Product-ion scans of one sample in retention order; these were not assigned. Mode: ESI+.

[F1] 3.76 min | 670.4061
MZ:
133.085,177.113,659.380,667.901,668.406,89.058,221.135,668.885,188.100,254.142
Relative:
100,95,45,41,34,22,22,20,20,19

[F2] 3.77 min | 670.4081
MZ:
133.084,89.057,667.899,177.112,668.401,265.164,221.137,190.120,287.179,90.122
Relative:
100,80,76,64,39,29,27,20,17,15

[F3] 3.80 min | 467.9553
MZ:
133.083,89.058,215.126,102.066,177.111,155.097,453.267,124.079,134.088,188.104
Relative:
100,75,50,36,26,24,23,19,17,17

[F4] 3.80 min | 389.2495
MZ:
389.248,387.234,331.215,325.862,250.053,369.399,323.036,371.229,188.029,247.931
Relative:
100,14,3,3,3,3,3,3,2,2

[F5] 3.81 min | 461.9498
MZ:
133.085,177.110,89.058,102.066,124.080,155.096,221.133,80.053,173.079,146.086
Relative:
100,61,53,44,34,27,26,24,18,15

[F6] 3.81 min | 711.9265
MZ:
711.933,133.085,709.452,221.137,89.058,700.936,709.953,243.142,703.398,239.114
Relative:
100,98,76,68,56,40,39,32,28,27

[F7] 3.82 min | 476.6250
MZ:
89.058,102.067,177.111,133.084,199.126,221.140,124.080,146.095,144.075,155.099
Relative:
100,88,74,64,30,28,22,22,18,18

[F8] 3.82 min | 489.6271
MZ:
133.084,89.057,188.100,166.091,144.078,177.115,146.090,90.061,124.080,256.156
Relative:
100,79,30,29,28,27,19,18,17,17

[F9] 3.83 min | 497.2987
MZ:
133.084,89.058,177.110,221.135,166.089,144.076,243.150,215.126,188.103,124.080
Relative:
100,93,77,35,32,25,23,21,21,20

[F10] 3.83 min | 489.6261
MZ:
133.085,89.057,177.112,146.092,155.097,221.134,124.079,87.042,168.109,178.121
Relative:
100,80,78,45,44,30,22,14,12,11

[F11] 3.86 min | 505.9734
MZ:
133.084,89.058,177.111,102.066,146.093,166.088,155.099,87.042,124.078,199.128
Relative:
100,93,77,36,33,29,26,19,18,18

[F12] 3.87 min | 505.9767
MZ:
133.084,177.111,102.066,89.058,80.053,124.077,155.098,146.094,210.113,221.134
Relative:
100,56,44,41,31,25,20,17,16,14

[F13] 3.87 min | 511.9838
MZ:
133.085,215.125,144.078,177.112,124.078,89.057,188.101,102.066,80.055,199.123
Relative:
100,78,39,33,31,28,22,22,18,15

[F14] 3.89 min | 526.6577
MZ:
89.058,133.085,124.078,177.112,102.066,199.124,265.161,87.043,524.306,131.067
Relative:
100,91,52,52,44,23,21,21,20,17

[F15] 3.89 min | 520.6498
MZ:
133.085,89.058,177.109,221.137,124.079,155.097,199.125,517.942,175.095,178.115
Relative:
100,97,53,33,32,32,22,16,15,15

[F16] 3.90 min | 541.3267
MZ:
133.084,215.125,89.057,303.179,177.114,523.309,155.096,216.135,243.154,146.094
Relative:
100,99,67,60,47,38,37,32,22,21

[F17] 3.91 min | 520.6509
MZ:
133.084,102.068,89.057,177.108,199.128,221.131,155.101,124.081,80.052,179.124
Relative:
100,63,56,32,32,25,24,23,22,14

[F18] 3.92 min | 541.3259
MZ:
215.126,89.058,133.085,177.110,541.325,168.108,391.222,124.083,199.121,265.166
Relative:
100,83,80,46,33,26,22,18,16,16

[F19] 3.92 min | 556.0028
MZ:
89.058,215.127,133.084,541.316,221.143,276.156,216.133,199.127,259.154,303.179
Relative:
100,85,56,18,18,18,18,17,16,16

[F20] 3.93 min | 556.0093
MZ:
215.127,133.084,89.058,221.138,177.112,144.077,199.129,303.181,265.163,87.045
Relative:
100,57,53,41,33,32,24,22,21,19

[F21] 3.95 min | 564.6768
MZ:
133.084,89.058,177.110,155.097,124.078,221.137,87.043,561.967,254.144,562.642
Relative:
100,87,61,29,24,22,20,19,11,10

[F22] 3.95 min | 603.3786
MZ:
215.125,259.154,303.178,603.386,585.341,133.085,567.340,89.061,216.125,601.665
Relative:
100,14,14,13,13,12,11,11,9,7

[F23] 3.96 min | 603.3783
MZ:
215.126,585.344,601.336,89.060,133.084,259.149,603.381,601.667,568.346,216.134
Relative:
100,23,21,20,20,19,15,14,14,14

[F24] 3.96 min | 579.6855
MZ:
177.112,89.058,133.083,155.098,221.138,577.286,199.123,188.099,80.053,254.136
Relative:
100,83,50,37,31,27,26,26,23,22

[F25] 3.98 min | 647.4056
MZ:
215.127,611.366,259.151,647.415,644.018,303.185,630.369,216.127,347.201,89.061
Relative:
100,17,16,15,8,7,7,7,7,7

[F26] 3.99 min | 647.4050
MZ:
215.126,133.085,259.155,647.405,629.374,303.179,611.369,347.201,630.384,89.059
Relative:
100,30,26,21,16,11,11,11,8,8

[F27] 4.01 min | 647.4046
MZ:
215.126,629.376,647.400,89.058,133.085,216.127,644.018,87.042,303.175,611.358
Relative:
100,27,21,15,11,10,10,7,7,7

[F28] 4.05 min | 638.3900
MZ:
133.084,89.058,155.096,102.070,177.107,331.163,636.300,80.052,605.210,298.171
Relative:
100,52,35,28,28,16,15,15,15,12

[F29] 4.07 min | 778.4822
MZ:
778.484,215.127,259.152,89.058,305.196,133.083,241.144,216.128,484.305,137.089
Relative:
100,90,34,26,24,21,20,18,16,14

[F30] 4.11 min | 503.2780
MZ:
503.280,89.058,345.149,133.084,102.066,199.138,411.131,99.045,361.077,80.053
Relative:
100,22,20,17,15,8,7,7,7,7

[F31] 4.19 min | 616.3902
MZ:
229.142,246.920,245.937,393.971,247.934,415.966,243.939,616.396,539.998,290.926
Relative:
100,97,94,92,90,80,64,63,60,58

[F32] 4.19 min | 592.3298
MZ:
133.083,592.336,177.110,199.132,221.136,168.105,89.058,111.075,575.059,252.956
Relative:
100,89,81,53,42,36,29,27,20,19

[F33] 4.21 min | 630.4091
MZ:
199.129,630.410,177.110,89.057,221.145,232.129,595.376,265.166,168.108,124.079
Relative:
100,72,37,25,22,20,19,18,18,16

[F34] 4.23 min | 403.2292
MZ:
403.233,193.047,401.257,147.116,384.162,256.141,191.100,341.079,384.046,167.950
Relative:
100,18,11,7,6,6,5,5,5,5

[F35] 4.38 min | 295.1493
MZ:
295.151,95.087,238.112,156.102,96.097,112.125,153.130,171.142,145.098,217.128
Relative:
100,9,9,7,7,7,7,6,5,5

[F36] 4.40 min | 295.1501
MZ:
295.148,235.133,153.125,237.104,155.110,273.959,293.131,280.923,98.954,125.019
Relative:
100,11,9,6,4,3,3,3,3,3

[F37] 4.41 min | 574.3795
MZ:
143.105,574.384,133.081,571.239,199.123,557.361,471.017,572.280,124.079,463.256
Relative:
100,54,23,20,15,13,12,11,10,10

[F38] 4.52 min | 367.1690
MZ:
367.173,307.156,308.150,119.084,282.844,221.132,199.165,110.103,115.069,116.061
Relative:
100,18,16,10,9,9,8,7,7,7

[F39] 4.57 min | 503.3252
MZ:
503.319,501.201,305.789,177.113,210.114,267.138,173.093,261.145,162.098,179.071
Relative:
100,13,11,9,9,9,9,9,8,8

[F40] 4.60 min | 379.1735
MZ:
379.168,121.099,319.155,293.081,93.071,197.148,228.901,302.162,133.083,357.239
Relative:
100,25,12,10,10,10,10,10,9,9

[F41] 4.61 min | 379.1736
MZ:
379.168,321.164,319.141,301.164,377.014,377.234,315.369,220.978,131.081,139.053
Relative:
100,22,17,12,11,11,10,9,9,8

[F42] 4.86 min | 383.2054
MZ:
381.184,383.209,321.167,356.190,125.058,120.088,381.121,97.062,121.058,322.175
Relative:
100,15,13,11,11,10,9,9,9,9

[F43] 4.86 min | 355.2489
MZ:
353.220,121.094,149.095,107.086,116.068,155.008,280.225,171.080,193.074,337.197
Relative:
100,94,91,88,79,76,70,67,64,52

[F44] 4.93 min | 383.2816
MZ:
171.136,172.138,365.254,89.058
Relative:
100,17,12,3

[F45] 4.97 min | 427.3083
MZ:
171.136,409.279,172.140,410.277
Relative:
100,14,8,7

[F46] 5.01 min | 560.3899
MZ:
171.136,558.385,541.356,172.139,89.058,133.085,542.360
Relative:
100,41,17,11,6,6,5

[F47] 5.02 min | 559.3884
MZ:
171.137,541.358,559.387,172.140,542.361,133.085,89.058,177.110
Relative:
100,26,19,12,9,6,5,3

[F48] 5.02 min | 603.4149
MZ:
171.137,603.413,585.382,172.139,133.084,89.059,586.385
Relative:
100,13,12,10,9,5,5

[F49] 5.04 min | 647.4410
MZ:
171.137,647.441,629.407,172.140,133.083,630.414,89.058,177.111
Relative:
100,24,15,9,8,5,5,4

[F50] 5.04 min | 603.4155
MZ:
171.136,603.415,585.383,172.140,133.084,89.058,586.389,177.110
Relative:
100,16,13,10,8,7,5,3

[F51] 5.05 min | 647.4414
MZ:
171.136,647.441,629.410,172.139,89.058,133.085,630.415,177.111
Relative:
100,29,17,10,7,6,6,3

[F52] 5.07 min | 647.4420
MZ:
171.137,647.440,629.413,172.139,89.058,133.084,630.415
Relative:
100,19,13,11,9,7,4

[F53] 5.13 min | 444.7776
MZ:
171.136,133.085,172.145,391.147,429.124,373.724,148.119,431.297,161.814,436.292
Relative:
100,23,22,12,12,9,8,8,8,8

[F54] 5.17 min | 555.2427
MZ:
553.265,555.245,493.238,495.210,433.217,173.129,373.204,174.140,259.168,435.198
Relative:
100,99,26,20,19,18,13,13,12,12

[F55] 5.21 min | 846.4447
MZ:
415.211,119.083,432.235,437.196,416.218,135.080,281.134,745.489,282.147,751.318
Relative:
100,56,43,32,27,23,12,8,7,7

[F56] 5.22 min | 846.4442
MZ:
415.209,119.084,432.237,416.214,135.079,120.088,437.190,281.135,433.245,129.053
Relative:
100,73,38,30,18,17,15,13,8,4

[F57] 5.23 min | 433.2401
MZ:
119.083,135.079,415.214,405.163,107.083,129.055,416.213,147.062,428.181,120.086
Relative:
100,33,29,13,12,10,9,9,8,8

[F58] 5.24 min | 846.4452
MZ:
415.212,119.083,135.079,416.215,432.236,437.192,433.247,438.193,120.087,111.055
Relative:
100,82,42,38,34,24,10,10,9,7

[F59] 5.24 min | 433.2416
MZ:
119.084,135.078,415.206,416.213,120.087,281.133,423.167,369.136,85.027,341.135
Relative:
100,56,27,16,12,10,9,7,6,6

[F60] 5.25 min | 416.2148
MZ:
119.084,135.078,120.088,281.135,121.103,416.221
Relative:
100,19,13,4,3,3

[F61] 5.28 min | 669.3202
MZ:
357.148,358.151,343.136,107.087,669.314,321.150,359.148,664.038,133.079,177.117
Relative:
100,24,19,11,9,9,9,8,7,7

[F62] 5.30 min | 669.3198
MZ:
357.144,358.156,669.314,633.331,667.673,195.177,429.230,667.379,375.155,666.887
Relative:
100,46,11,10,9,7,7,7,7,7

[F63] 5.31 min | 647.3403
MZ:
335.163,645.428,336.169,143.037,467.377,608.528,284.685,645.529,337.202,645.016
Relative:
100,20,19,15,15,14,13,13,12,12

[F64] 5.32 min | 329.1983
MZ:
149.131,107.084,79.053,327.276,150.134,267.196,117.070,168.148,207.174,154.931
Relative:
100,35,27,24,18,16,14,13,12,11

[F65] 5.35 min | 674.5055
MZ:
674.512,117.090,359.147,357.145,233.175,98.068,191.095,435.236,175.137,169.099
Relative:
100,68,57,38,34,32,31,31,29,27

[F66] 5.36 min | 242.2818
MZ:
242.283,85.099,123.114,220.907,223.170,223.199,227.122,83.085
Relative:
100,14,9,6,6,5,5,5

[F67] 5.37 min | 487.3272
MZ:
487.330,247.167,135.115,426.141,215.177,159.114,421.135,485.265,419.143,185.154
Relative:
100,21,20,18,13,11,11,11,11,10

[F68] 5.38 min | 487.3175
MZ:
487.324,119.085,293.214,413.254,387.149,177.116,247.168,485.292,383.097,445.285
Relative:
100,13,11,11,10,9,9,9,8,8

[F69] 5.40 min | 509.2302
MZ:
509.236,147.116,449.218,396.192,163.025,199.136,443.225,389.186,496.151,444.145
Relative:
100,21,21,14,13,12,12,11,10,10

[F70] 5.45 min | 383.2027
MZ:
383.206,323.183,381.214,381.250,85.063,303.096,252.137,203.134,364.105,324.191
Relative:
100,17,17,10,10,8,8,8,7,6

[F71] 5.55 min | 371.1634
MZ:
371.161,135.116,137.063,329.216,347.203,191.138,165.053,311.832,151.149,185.024
Relative:
100,16,14,13,13,12,9,9,9,9

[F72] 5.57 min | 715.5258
MZ:
371.161,117.089,372.168,233.175,309.194,175.137,713.344,606.971,297.188,328.293
Relative:
100,31,26,19,18,16,15,14,14,13

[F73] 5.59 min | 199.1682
MZ:
199.166,176.969,100.939
Relative:
100,13,7

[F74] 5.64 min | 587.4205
MZ:
199.168,200.171,587.417,569.388,133.084,89.059,570.398
Relative:
100,15,13,11,5,5,4

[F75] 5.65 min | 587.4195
MZ:
199.168,569.390,587.420,200.171,570.394,89.059,133.084
Relative:
100,18,15,11,5,4,4

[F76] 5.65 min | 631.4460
MZ:
199.168,200.171,613.416,631.447,89.058,133.084,614.415
Relative:
100,12,10,10,6,5,4

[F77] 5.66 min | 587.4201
MZ:
199.168,569.390,587.421,200.171,133.084,570.393,89.058
Relative:
100,19,19,12,6,6,5

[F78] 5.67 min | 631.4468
MZ:
199.169,631.444,200.171,613.415,133.085,89.058,614.423
Relative:
100,14,12,9,8,6,3

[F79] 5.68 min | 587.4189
MZ:
199.168,569.388,200.171,587.420,133.085,89.059,570.392
Relative:
100,13,13,11,4,4,3

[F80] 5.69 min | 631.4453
MZ:
199.167,631.448,200.170,613.414,133.085,614.419,89.058,177.112
Relative:
100,15,12,9,7,5,4,3

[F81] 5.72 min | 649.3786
MZ:
649.381,228.187,591.349,227.171,227.196,80.055,345.202,185.134,646.446,131.087
Relative:
100,12,10,10,10,9,8,8,8,7

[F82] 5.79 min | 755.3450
MZ:
755.350,753.372,695.342,575.279,693.342,575.319,694.327,633.314,341.128,752.109
Relative:
100,61,31,15,9,8,8,8,7,7

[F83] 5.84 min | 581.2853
MZ:
581.291,461.246,401.231,343.750,521.281,479.295,255.088,403.215,81.070,171.113
Relative:
100,13,12,10,10,9,8,8,8,8

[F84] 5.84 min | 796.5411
MZ:
796.546,201.108,793.555,213.123,239.135,794.493,672.054,777.095,793.476,217.140
Relative:
100,16,12,12,12,11,11,11,10,10

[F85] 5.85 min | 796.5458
MZ:
796.548,793.492,133.087,171.117,792.567,454.291,102.068,131.047,432.702,251.983
Relative:
100,15,9,8,8,7,7,7,7,6

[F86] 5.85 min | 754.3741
MZ:
693.343,696.327,695.328,754.382,633.320,694.359,751.342,573.300,752.405,575.293
Relative:
100,58,54,53,46,42,40,38,32,29

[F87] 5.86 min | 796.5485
MZ:
796.549,793.481,758.937,89.057,102.067,131.088,733.373,737.011,378.255,520.016
Relative:
100,11,6,4,4,4,4,4,4,4

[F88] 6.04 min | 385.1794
MZ:
385.175,133.062,149.125,249.171,191.170,205.191,349.270,162.084,196.068,177.130
Relative:
100,13,8,7,6,6,6,6,6,5

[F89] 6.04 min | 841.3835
MZ:
841.390,839.408,781.357,721.340,279.213,779.377,181.100,760.382,601.296,782.371
Relative:
100,27,18,8,8,6,6,5,5,5

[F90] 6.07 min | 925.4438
MZ:
925.446,865.403,922.018,867.406,385.180,165.070,425.268,625.333,805.396,87.040
Relative:
100,27,24,19,18,17,16,15,15,13

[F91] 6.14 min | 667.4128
MZ:
667.413,665.424,665.762,89.058,177.109,133.084,210.114,247.202,243.148,166.089
Relative:
100,71,60,59,59,38,25,23,21,19

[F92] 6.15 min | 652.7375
MZ:
133.084,650.747,89.059,652.729,177.112,651.079,87.041,221.136,144.073,645.080
Relative:
100,80,71,62,53,44,29,28,26,25

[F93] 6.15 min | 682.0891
MZ:
133.084,680.100,177.111,247.205,89.057,680.435,287.176,166.089,679.123,679.428
Relative:
100,56,56,50,45,43,31,26,24,24

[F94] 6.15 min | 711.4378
MZ:
709.338,711.439,133.085,709.455,89.058,247.204,709.776,144.074,495.253,102.067
Relative:
100,67,39,32,30,29,27,27,26,22

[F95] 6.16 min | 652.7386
MZ:
652.730,133.084,651.083,177.110,89.058,650.752,247.202,291.227,87.043,124.078
Relative:
100,87,56,46,45,42,30,30,29,23

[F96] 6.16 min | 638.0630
MZ:
133.084,638.062,89.059,177.112,636.404,247.204,85.102,166.089,635.417,254.139
Relative:
100,74,54,48,42,37,29,29,22,22

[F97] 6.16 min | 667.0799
MZ:
89.058,133.086,177.109,667.078,665.423,291.233,221.140,451.227,254.138,232.125
Relative:
100,65,55,46,40,33,27,26,22,20

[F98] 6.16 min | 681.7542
MZ:
680.097,177.111,133.084,89.058,681.749,679.438,247.205,674.755,166.086,291.233
Relative:
100,92,86,69,69,36,34,33,29,27

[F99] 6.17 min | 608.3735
MZ:
133.083,89.058,177.111,608.370,247.206,124.079,602.698,603.031,144.077,121.063
Relative:
100,95,57,52,33,33,32,26,25,23

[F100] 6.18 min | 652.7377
MZ:
652.734,133.085,89.058,177.111,651.085,247.204,650.749,144.075,131.072,647.053
Relative:
100,75,72,57,50,45,43,27,21,21

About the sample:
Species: Homo sapiens
MS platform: maXis impact HD
Sample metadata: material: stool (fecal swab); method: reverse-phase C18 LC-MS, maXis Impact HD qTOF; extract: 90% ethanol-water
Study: American Gut Phase 1 - Metabolomics
